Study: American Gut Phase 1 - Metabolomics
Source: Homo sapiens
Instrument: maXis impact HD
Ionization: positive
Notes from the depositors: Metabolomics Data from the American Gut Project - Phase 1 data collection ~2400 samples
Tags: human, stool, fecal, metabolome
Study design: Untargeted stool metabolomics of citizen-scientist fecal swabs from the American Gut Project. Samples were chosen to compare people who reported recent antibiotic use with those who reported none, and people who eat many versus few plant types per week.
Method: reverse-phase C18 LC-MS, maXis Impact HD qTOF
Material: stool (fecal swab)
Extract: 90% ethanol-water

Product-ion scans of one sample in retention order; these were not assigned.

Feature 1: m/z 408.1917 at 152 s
408.1909   100; 349.1829   48; 350.1851   8

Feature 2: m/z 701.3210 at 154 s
701.3165   100; 437.2336   5; 421.1371   4; 459.2195   4; 569.2565   4; 131.0830   3; 587.8599   3; 518.1205   3; 698.3552   3; 266.0533   3;
684.0353   3; 272.1814   3; 438.1163   3; 528.3131   3

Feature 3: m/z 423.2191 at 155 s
423.2194   100; 421.1676   77; 363.1629   10; 324.1556   2; 421.0920   2; 396.2620   2; 391.1999   2; 264.1143   2; 323.1340   2; 125.0530   2;
215.1334   2; 278.7151   2; 162.1053   2; 164.0364   2

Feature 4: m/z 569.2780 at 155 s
569.2764   100; 481.2625   16; 567.2751   15; 437.2389   9; 550.2704   5; 179.0439   4; 549.2697   4; 89.0577   4; 234.0278   4; 153.0290   3;
482.2662   3; 370.1271   3; 438.2326   3; 108.9971   3

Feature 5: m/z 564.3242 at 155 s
415.2483   100; 564.3184   88; 549.2669   40; 89.0601   35; 133.0842   24; 481.2739   17; 195.1252   15; 561.2596   13; 457.4070   13; 302.1707   12;
227.8660   12; 311.1281   12; 135.0197   11; 217.0358   10

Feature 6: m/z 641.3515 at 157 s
227.1031   100; 434.2265   10; 205.0906   5; 228.1057   5; 434.7291   3

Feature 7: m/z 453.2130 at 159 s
451.2144   100; 393.2090   13; 453.2151   7; 394.2118   3

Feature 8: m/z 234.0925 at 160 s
234.0920   100; 161.0641   24; 183.0768   23; 205.0899   18; 163.0282   8; 148.0562   8; 196.0838   7; 146.0402   6; 212.0803   6; 147.0365   6;
174.0715   6; 152.0564   5; 207.0516   5; 177.0434   4

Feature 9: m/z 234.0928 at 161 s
234.0919   100; 205.0889   36; 183.0796   28; 161.0602   18; 152.0588   14; 174.0776   9; 207.0535   8; 181.0602   7; 117.0412   7; 146.0416   7;
126.0420   7; 139.0525   7; 196.0913   7; 84.9610   7

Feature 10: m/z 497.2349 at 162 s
497.2354   100; 251.0802   1; 233.0710   1; 284.1848   1; 88.8699   1; 155.0958   1; 271.1263   1; 445.2281   1; 122.0579   1; 234.1194   1;
389.3209   1; 138.0528   1

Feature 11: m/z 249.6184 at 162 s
227.1026   100; 207.0530   49; 205.0894   35; 183.0771   27; 161.0632   26; 233.0686   24; 163.0266   23; 189.0426   22; 145.0154   18; 139.0507   14;
196.0865   10; 181.0379   9; 225.0616   8; 228.1074   7

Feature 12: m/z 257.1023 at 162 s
257.1016   100; 147.0361   46; 160.0447   24; 89.0581   19; 204.0723   18; 249.0415   17; 138.0313   14; 178.9984   13; 205.0172   12; 205.0775   11;
182.0580   10; 181.0609   7; 235.0946   7; 248.0311   6

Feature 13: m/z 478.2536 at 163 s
459.2797   100; 476.3062   58; 133.0849   37; 89.0591   32; 460.2832   23; 177.1112   21; 249.1163   19; 221.1375   8; 461.2852   5; 265.1628   4;
415.2526   4; 371.2272   3; 309.1889   3; 134.0880   3

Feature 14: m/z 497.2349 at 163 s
497.2342   100; 495.2413   30; 437.2368   5; 438.2231   1; 207.0576   1; 495.0900   1; 434.1640   1; 452.1562   1; 278.1414   1; 362.8232   1;
86.0979   1; 346.0825   1; 290.1291   1; 270.1266   1

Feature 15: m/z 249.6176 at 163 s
227.1023   100; 207.0526   54; 205.0905   51; 161.0634   39; 233.0681   31; 189.0435   27; 183.0772   26; 163.0270   19; 145.0156   16; 139.0489   16;
181.0373   15; 225.0601   10; 174.0714   9; 208.0572   6

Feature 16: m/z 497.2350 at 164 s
495.2411   100; 497.2403   15; 437.2346   13; 438.2382   3

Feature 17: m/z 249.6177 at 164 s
227.1022   100; 205.0902   56; 207.0524   55; 161.0632   36; 183.0766   35; 163.0260   29; 233.0700   28; 189.0418   20; 145.0157   19; 139.0510   15;
181.0382   14; 174.0711   11; 196.0841   10; 89.0582   9

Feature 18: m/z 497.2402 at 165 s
495.2407   100; 437.2356   12; 497.2408   8; 438.2379   3

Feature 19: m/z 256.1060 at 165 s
256.1066   100; 205.0892   12; 227.1017   12; 161.0641   12; 181.0382   10; 183.0774   9; 196.0851   8; 146.0404   7; 174.0703   7; 181.0588   7;
148.0552   5; 251.0770   5; 203.0760   5; 159.0479   5

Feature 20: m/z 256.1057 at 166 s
256.1070   100; 205.0872   24; 227.1033   18; 152.0585   12; 161.0648   11; 196.0857   11; 139.0527   8; 155.0427   7; 148.0546   7; 212.0839   7;
86.0974   6; 183.0783   6; 114.0891   6; 89.0576   5

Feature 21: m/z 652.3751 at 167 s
652.3740   100; 503.3036   44; 133.0849   30; 177.1113   16; 89.0600   14; 504.3180   13; 525.2872   8; 134.0900   6; 182.0795   4; 132.0784   4;
325.1762   4; 90.0604   4; 287.0251   4; 221.1339   3

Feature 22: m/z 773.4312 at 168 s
271.1295   100; 522.2816   11; 522.7820   7; 272.1330   6; 249.1167   5; 273.1247   2

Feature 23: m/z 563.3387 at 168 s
503.3061   100; 133.0853   29; 504.3102   23; 89.0593   18; 177.1129   11; 221.1363   4; 505.3149   4; 309.1880   3; 415.2496   2

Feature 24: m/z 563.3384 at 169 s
503.3056   100; 504.3089   26; 133.0849   20; 89.0594   17; 177.1105   11; 561.2532   8; 221.1354   6; 309.1763   4; 87.0466   4; 505.3134   4;
265.1628   4; 459.2816   3; 131.0698   3; 134.0881   3

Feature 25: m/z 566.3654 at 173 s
564.3587   100; 547.3320   70; 133.0850   32; 89.0592   30; 548.3350   18; 177.1112   15; 293.1425   14; 566.3649   7; 221.1368   5; 549.3389   4;
265.1623   3; 309.1895   3; 87.0439   3; 134.0883   3

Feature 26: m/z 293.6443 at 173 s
271.1293   100; 251.0789   59; 207.0522   55; 277.0948   53; 233.0687   45; 249.1188   32; 163.0280   29; 218.0984   23; 145.0161   23; 161.0635   23;
189.0416   23; 227.1032   21; 183.0770   19; 205.0910   17

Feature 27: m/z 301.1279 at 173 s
301.1293   100; 147.0373   35; 204.0705   32; 249.0372   27; 160.0432   25; 89.0590   19; 205.0076   15; 179.0009   13; 138.0331   12; 235.0882   12;
183.0572   11; 226.0873   10; 133.0848   9; 182.0571   7

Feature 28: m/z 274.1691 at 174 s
89.0591   100; 133.0850   73; 124.0801   29; 177.1098   21; 80.0542   20; 102.0671   20; 155.1011   13; 111.0713   6; 146.0932   5; 168.1040   4;
221.1355   4; 90.0620   4; 178.1087   4; 142.0934   3

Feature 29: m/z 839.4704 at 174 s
293.1430   100; 566.3085   20; 566.8095   9; 294.1456   7; 567.3089   5; 271.1304   3; 295.1430   2; 277.0937   2; 249.1177   2

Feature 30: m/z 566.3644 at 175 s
564.3588   100; 547.3318   70; 133.0849   36; 89.0592   33; 548.3356   17; 177.1109   15; 566.3636   6; 293.1425   5; 549.3383   5; 221.1367   5;
87.0433   3; 265.1630   3; 309.1900   2; 134.0885   2
